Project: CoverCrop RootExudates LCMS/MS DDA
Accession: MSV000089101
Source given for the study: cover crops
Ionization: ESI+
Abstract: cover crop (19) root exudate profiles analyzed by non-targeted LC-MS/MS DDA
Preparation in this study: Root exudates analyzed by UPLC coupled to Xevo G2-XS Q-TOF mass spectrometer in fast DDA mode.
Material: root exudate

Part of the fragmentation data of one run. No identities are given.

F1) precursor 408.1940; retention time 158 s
98.058;501  102.054;518  110.069;950  129.119;535  139.054;743
158.059;725  160.069;771  169.181;1071  173.106;708  193.146;535
205.065;967  210.155;2020  211.113;622  224.021;518  225.951;553
228.160;10000  244.153;2262  244.166;1295  246.104;501  253.051;605
267.174;1226  300.098;639  305.192;622  320.335;605  347.150;587
348.150;553  390.215;2849  391.215;1486

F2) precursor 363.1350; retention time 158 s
72.082;2458  85.033;4490  110.102;7116  114.058;3900  141.117;5000
149.024;2542  155.128;3219  157.113;3900  160.038;2966  167.058;2373
169.043;3219  173.043;3052  192.102;4577  204.146;10000  206.111;5171
209.105;3474  214.108;2458  214.145;5339  217.113;5255  221.121;2373
229.190;4152  238.102;3052  240.128;2882  241.058;3474  250.137;4152
254.136;2373  271.123;3306  324.153;4577

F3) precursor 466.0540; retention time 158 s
111.099;1094  158.000;1182  158.006;2089  158.987;1033  160.956;2720
173.965;962  175.974;911  178.123;988  186.000;1189  201.970;1473
201.995;1592  202.964;1538  202.996;942  217.993;1844  233.983;1337
240.160;1078  244.155;2820  245.985;1626  258.132;1489  259.998;8677
261.007;10000  262.011;1884  301.974;942  315.987;2020  376.008;1353
448.215;2019  448.225;962  449.219;1390

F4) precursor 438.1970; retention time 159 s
96.989;640  118.031;986  129.048;986  129.102;720  130.072;667
156.104;640  157.964;1119  162.071;667  178.126;1387  187.998;667
221.084;640  228.058;693  231.044;640  249.131;667  252.027;720
262.161;10000  262.171;2766  263.778;746  265.069;2026  283.188;959
285.124;1412  304.045;1093  307.146;1093  316.181;693  319.134;1093
320.031;746  348.135;1252  403.151;667

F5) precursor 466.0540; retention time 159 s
157.967;788  158.006;901  160.953;1125  186.969;1425  201.990;1392
202.952;1050  202.965;5742  203.007;751  217.985;1951  218.030;1414
244.153;921  244.163;1061  245.982;1038  251.009;838  258.140;984
259.996;4871  260.005;2089  261.005;10000  261.026;845  273.978;1100
292.025;801  315.992;1638  358.005;863  376.006;738  437.178;763
448.215;1947  448.240;873  449.211;738

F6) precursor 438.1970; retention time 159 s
114.071;1666  134.085;2117  145.049;1217  162.099;1323  180.088;1243
187.981;873  191.016;2142  197.006;873  216.163;1085  231.050;1693
244.154;1190  249.885;900  253.178;847  259.011;847  262.166;10000
263.010;1403  263.163;979  263.180;2451  301.137;793  314.116;873
329.172;1455  362.084;1005  367.177;820  377.156;1572  385.655;793
402.116;979  403.096;793  421.256;1138

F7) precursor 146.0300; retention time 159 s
77.032;558  77.041;4011  78.044;333  89.040;315  90.047;384
91.055;10000  101.037;2134  104.046;1081  104.050;2571  117.058;5243
118.062;2575  118.070;3080  119.069;867  128.047;5019  128.055;3101
129.038;284  129.050;299  131.060;238  131.071;1022

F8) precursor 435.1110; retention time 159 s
110.068;611  127.024;1531  157.071;1203  169.039;5000  181.074;641
182.062;1000  185.061;997  186.074;1516  202.964;1250  229.057;10000
230.061;1609  244.035;625  244.158;1296  255.081;1141  260.147;719
261.018;798  261.083;1198  274.099;1891  276.162;1110  279.149;812
317.011;922  359.082;1453  365.184;1000  371.078;625  403.106;1929
403.119;697  404.119;1312  418.216;764

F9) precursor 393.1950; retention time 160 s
86.094;1260  110.074;1228  120.075;1260  128.110;2267  139.058;1290
139.924;1952  147.045;1984  155.085;2046  158.002;1511  164.103;1826
174.095;1322  185.167;2456  186.999;1920  187.118;2267  195.124;1479
212.121;2927  212.138;2866  218.091;1794  220.033;1385  230.156;3508
245.038;4050  277.170;2344  309.184;10000  309.199;1371  310.194;2235
339.190;1385  357.196;1575  358.204;1385

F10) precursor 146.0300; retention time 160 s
65.039;1135  75.030;229  77.035;1277  77.041;5383  90.046;796
90.054;315  91.054;10000  92.059;552  92.065;323  93.059;252
94.059;402  101.038;1962  104.050;5114  105.041;292  105.057;386
117.059;3748  118.062;2366  118.069;3181  119.066;503  119.075;631
120.057;449  128.050;8778  128.059;1711  129.048;440  129.056;1089
130.071;260  131.056;362  131.072;307

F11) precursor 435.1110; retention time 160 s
97.028;659  100.119;546  112.070;916  127.024;1382  156.061;771
163.130;610  168.059;594  169.038;1869  170.975;610  171.053;771
196.132;964  215.053;562  229.058;10000  230.064;1076  244.156;739
261.082;643  302.126;755  305.110;659  308.925;980  327.063;1494
327.995;674  333.092;1510  340.652;594  361.059;707  369.118;674
403.107;884  417.161;546  418.218;1382

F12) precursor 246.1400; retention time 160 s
72.044;508  83.086;425  99.044;2678  112.113;238  128.071;1416
146.081;1624  146.092;213  170.119;222  210.150;306  228.160;10000
229.165;1064

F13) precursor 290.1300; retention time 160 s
69.033;215  83.089;421  96.045;3298  111.045;10000  112.041;269
126.055;557  128.071;7236  129.074;242  140.033;277  172.061;9844
173.059;282  173.068;357  190.071;1384  254.140;3760  255.142;393
272.149;9233  273.156;1088

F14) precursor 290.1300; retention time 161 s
83.087;277  96.045;3738  111.045;8599  112.047;366  126.055;507
128.071;8433  129.073;324  140.035;294  147.044;341  172.061;9961
173.063;392  190.069;1067  190.078;774  254.140;3599  255.141;273
272.150;10000  273.154;930

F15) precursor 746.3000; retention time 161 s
211.149;260  228.156;332  260.156;216  360.985;225  389.893;216
390.211;393  393.213;332  422.120;225  453.147;216  502.107;216
582.207;251  623.121;386  638.618;251  675.694;296  728.301;10000
728.537;216  729.262;330  729.277;608  729.312;1869

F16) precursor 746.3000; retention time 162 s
60.049;310  168.070;459  190.090;657  192.137;397  210.146;298
228.158;1774  228.178;496  293.158;583  353.094;260  355.063;323
400.120;335  409.230;285  416.948;509  417.071;298  466.123;273
479.705;992  491.044;285  527.014;360  583.314;347  584.231;298
587.326;298  653.297;446  661.326;260  728.301;10000  728.340;595
729.293;1689  729.315;735  738.245;360

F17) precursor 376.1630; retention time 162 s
70.061;544  84.043;490  86.100;1438  109.063;490  116.073;1062
121.071;490  129.057;490  132.048;735  136.077;1879  144.066;674
146.062;1041  146.085;592  149.023;803  151.124;633  169.136;572
180.101;10000  181.034;756  181.106;1552  215.187;511  217.071;627
218.078;1103  234.144;511  261.127;660  270.128;674  313.167;715
330.132;898  340.114;878  362.187;1001

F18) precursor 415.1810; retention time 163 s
70.059;793  72.078;1178  97.028;1268  115.092;1315  118.094;974
121.073;793  153.067;1133  155.092;884  185.128;974  193.133;3218
193.150;1178  200.127;839  204.989;1405  209.004;929  223.141;1246
232.063;770  235.147;6919  253.149;3894  253.159;10000  254.159;3716
304.094;793  306.144;815  339.167;815  355.189;2040  355.933;1201
370.097;815  371.147;929  397.098;1246

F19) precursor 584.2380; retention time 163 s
84.082;240  133.109;258  174.012;266  210.150;355  221.032;284
228.158;4272  229.162;941  244.161;320  271.042;249  295.086;302
299.166;320  335.019;275  364.029;240  367.057;426  390.208;577
406.219;320  419.203;346  487.200;399  494.282;275  532.186;293
534.191;249  538.173;479  540.298;524  566.246;10000  566.284;333
567.232;870  567.258;1536  576.316;444

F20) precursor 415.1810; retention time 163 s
72.083;1100  110.081;789  111.058;933  153.065;933  154.010;837
162.019;1100  164.032;837  169.064;1171  193.131;3113  194.136;1076
199.179;1028  205.038;1124  212.108;837  221.038;861  235.134;895
235.148;5752  236.156;884  240.090;1147  244.156;2128  245.101;1076
253.145;3872  253.156;10000  254.153;1434  254.166;1124  349.118;908
357.061;933  370.231;1746  415.175;1100

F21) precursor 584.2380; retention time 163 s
111.044;230  127.048;363  159.068;239  168.036;274  174.971;301
228.163;5820  228.184;443  229.155;613  229.167;1006  245.984;266
246.172;1115  246.182;421  278.013;310  298.694;681  314.140;239
358.132;336  381.174;274  391.254;425  394.117;292  414.965;239
461.194;770  468.198;230  548.234;354  565.297;540  566.248;10000
566.291;257  567.255;3115  568.317;381

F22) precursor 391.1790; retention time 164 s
115.061;589  116.069;1309  116.075;1636  156.965;576  164.107;1333
168.103;627  170.121;679  171.084;627  177.121;576  184.100;1165
193.140;871  194.123;615  210.114;768  212.128;1460  229.164;1293
230.134;2280  230.146;4709  232.028;858  242.107;1702  260.116;934
267.105;692  279.141;661  287.133;589  292.194;653  307.168;10000
308.165;1255  355.180;717  355.199;1005

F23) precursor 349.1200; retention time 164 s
83.082;231  97.075;335  99.011;271  100.111;2043  108.082;208
111.065;242  114.103;1403  119.054;364  130.980;421  147.041;718
147.048;421  173.025;289  175.040;10000  176.013;421  176.036;294
189.975;421  215.094;289  219.032;843  224.072;242  225.021;248
246.121;335  261.125;248  267.064;346  290.067;219  290.913;266
294.102;225  296.073;283  303.123;329

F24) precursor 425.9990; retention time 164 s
88.040;1183  127.988;944  127.993;1718  129.968;1202  130.984;1603
141.974;5249  143.988;2354  157.968;1107  158.007;7393  158.976;5952
159.016;1488  160.955;2335  170.977;1221  180.033;840  185.999;10000
186.966;2003  186.975;970  191.982;1088  193.970;1927  217.033;1088
221.035;878  260.000;9351  261.008;2496  261.022;954  270.127;1069
279.129;1088  290.084;935  408.164;859

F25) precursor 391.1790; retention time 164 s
86.094;910  116.070;2561  128.074;1157  149.028;910  149.066;843
149.073;803  164.106;1534  166.056;952  170.078;797  185.099;872
212.131;1346  213.070;1024  214.057;1043  225.141;797  230.131;3367
230.143;8916  231.140;1820  238.035;797  243.046;1024  248.142;997
291.100;853  298.184;1024  307.168;10000  308.175;1744  345.121;967
355.177;951  355.191;4199  373.226;1309

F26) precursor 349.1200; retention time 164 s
100.112;4924  114.107;3025  127.073;493  129.036;503  140.007;605
147.043;523  151.058;718  156.038;554  173.022;1611  175.038;10000
175.045;4836  176.042;421  184.074;687  193.062;729  198.977;636
202.059;851  217.101;410  219.029;543  219.040;729  221.026;585
241.131;441  245.134;923  246.113;1098  250.074;605  261.137;934
268.102;605  303.134;657  332.220;462

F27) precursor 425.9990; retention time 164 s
113.979;1753  130.976;1406  141.968;1356  157.962;1376  157.972;1096
158.001;10000  158.975;3430  160.949;1106  160.958;2654  169.101;1143
170.975;2170  181.140;1221  183.061;1240  185.996;5044  186.005;3862
186.972;1744  187.992;1124  193.971;1625  202.964;1880  214.003;2849
221.045;1376  231.046;1531  242.995;1434  259.997;6968  260.009;3284
261.004;3096  261.013;3562  263.070;1182

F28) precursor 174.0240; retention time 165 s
77.042;311  91.052;485  91.057;219  101.039;566  102.035;3918
103.036;253  103.043;329  129.031;1576  129.039;1726  129.044;604
130.029;10000  131.034;509  133.080;256  147.046;478

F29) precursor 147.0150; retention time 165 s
65.041;5430  73.011;834  77.045;1086  90.979;455  91.056;5684
91.060;1925  92.056;1036  92.067;606  101.039;4900  102.033;10000
102.042;2051  103.062;758  104.050;505  105.953;505  106.044;581
119.059;632  119.069;834  120.043;632  120.083;3638  120.091;687
121.018;530  128.064;732  129.032;1086  130.025;1925  130.033;2469
130.073;505  131.064;2198  132.067;1592

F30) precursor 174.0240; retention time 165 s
101.038;361  102.034;3442  103.038;300  129.032;1499  129.042;549
130.030;10000  131.032;590  131.043;219  147.047;262
